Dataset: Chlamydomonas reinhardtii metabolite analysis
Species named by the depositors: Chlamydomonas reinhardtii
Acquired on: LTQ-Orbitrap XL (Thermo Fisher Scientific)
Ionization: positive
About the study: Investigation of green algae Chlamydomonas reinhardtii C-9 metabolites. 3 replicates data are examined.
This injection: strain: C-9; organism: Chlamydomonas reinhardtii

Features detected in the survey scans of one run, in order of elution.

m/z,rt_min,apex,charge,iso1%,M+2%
1124.6371,0.19,2.9e4,-,-,-
307.9942,0.30,6.6e4,-,-,-
803.9042,0.30,3.1e4,-,-,-
820.9028,0.34,3.3e4,-,-,-
801.9001,0.34,3.1e4,-,-,-
424.9350,0.42,3.9e4,-,-,-
1283.9785,0.46,3.1e4,-,-,-
415.9493,0.53,5.8e4,-,-,-
811.4673,0.53,3.3e4,-,-,-
1204.9160,0.57,3.1e4,-,-,-
811.4931,0.57,2.9e4,-,-,-
939.3733,0.57,2.9e4,-,-,-
310.0059,0.61,7.7e4,-,-,-
609.2601,0.61,7.0e4,-,-,-
308.9979,0.72,3.0e4,-,-,-
810.8044,0.80,3.7e4,-,-,-
310.9954,0.80,3.5e4,-,-,-
802.4011,0.80,3.2e4,-,-,-
567.5871,0.80,3.1e4,-,-,-
819.9014,0.83,5.6e4,-,-,-
810.3437,0.83,5.2e4,-,-,-
810.3311,0.83,4.2e4,-,-,-
1124.6342,0.83,4.0e4,-,-,-
811.9510,0.83,3.7e4,-,-,-
810.3516,0.87,6.6e4,-,-,-
819.9153,0.87,5.4e4,-,-,-
406.9463,0.87,3.6e4,2,44,-
894.4456,0.87,3.3e4,-,-,-
815.9067,0.87,3.0e4,-,-,-
881.3825,0.87,2.9e4,-,-,-
811.3425,0.94,3.0e4,-,-,-
609.2626,0.98,9.4e4,1,39,-
309.9906,0.98,6.3e4,-,-,-
235.1760,0.98,3.2e4,-,-,-
810.3726,1.02,1.3e5,-,-,-
377.0412,1.02,1.3e5,-,-,-
811.3889,1.02,7.4e4,-,-,-
811.0157,1.06,4.0e4,-,-,-
1137.5373,1.06,2.9e4,-,-,-
548.9441,1.07,9.1e4,3,55,-
810.9631,1.07,8.5e4,-,-,-
743.3670,1.13,4.7e4,-,-,-
1332.5517,1.16,2.9e4,-,-,-
558.5929,1.16,2.9e4,-,-,-
811.3475,1.16,2.9e4,-,-,-
411.1919,1.24,6.6e4,-,-,-
1004.4448,1.24,6.5e4,-,-,-
1129.1053,1.24,4.4e4,-,-,-
308.9980,1.24,3.5e4,-,-,-
1197.5895,1.24,3.3e4,-,-,-
758.3944,1.35,3.2e4,-,-,-
535.6052,1.38,8.8e4,-,-,-
810.8649,1.38,6.2e4,2,56,-
609.2330,1.38,3.4e4,-,-,-
1283.6442,1.38,3.1e4,-,-,-
810.5074,1.43,3.0e4,-,-,-
810.3873,1.46,1.3e5,-,-,-
307.9939,1.46,5.1e4,-,-,-
312.0033,1.46,4.8e4,-,-,-
931.3842,1.46,3.4e4,-,-,-
610.3037,1.46,3.4e4,-,-,-
1124.6372,1.46,3.4e4,-,-,-
558.9269,1.54,3.9e4,-,-,-
810.4730,1.57,4.0e4,-,-,-
555.9351,1.57,3.4e4,-,-,-
1123.6195,1.61,5.1e4,-,-,-
1622.3276,1.61,3.4e4,-,-,-
811.8787,1.61,3.2e4,-,-,-
498.5790,1.69,5.5e4,-,-,-
810.2968,1.69,3.2e4,2,105,-
483.7487,1.69,3.1e4,-,-,-
609.2623,1.76,1.0e5,-,-,-
810.8464,1.76,5.0e4,-,-,-
1123.6330,1.76,4.8e4,-,-,-
746.3856,1.76,4.3e4,-,-,-
848.3765,1.76,3.8e4,-,-,-
811.0069,1.76,3.7e4,-,-,-
1024.4310,1.76,2.9e4,-,-,-
466.5451,1.84,8.5e4,-,-,-
810.3300,1.84,3.5e4,2,114,-
1120.8695,1.84,3.0e4,-,-,-
404.7065,1.88,6.0e4,-,-,-
407.1971,1.88,3.8e4,-,-,-
609.3295,1.88,3.0e4,-,-,-
1911.6068,1.91,5.4e4,1,133,-
308.0065,1.95,8.8e4,-,-,-
307.9919,1.95,6.1e4,-,-,-
1335.8700,1.95,4.0e4,-,-,-
308.9980,1.95,4.0e4,-,-,-
892.8724,1.95,3.9e4,-,-,-
308.0162,1.95,2.9e4,-,-,-
810.3774,1.99,1.9e5,2,125,-
810.8788,1.99,1.7e5,-,-,-
609.2642,1.99,1.7e5,-,-,-
535.2708,1.99,1.6e5,-,-,-
1116.0560,1.99,1.6e5,-,-,-
985.4714,1.99,1.5e5,-,-,-
609.3003,1.99,1.5e5,-,-,-
810.3640,1.99,1.2e5,2,80,-
810.4784,1.99,1.1e5,2,83,-
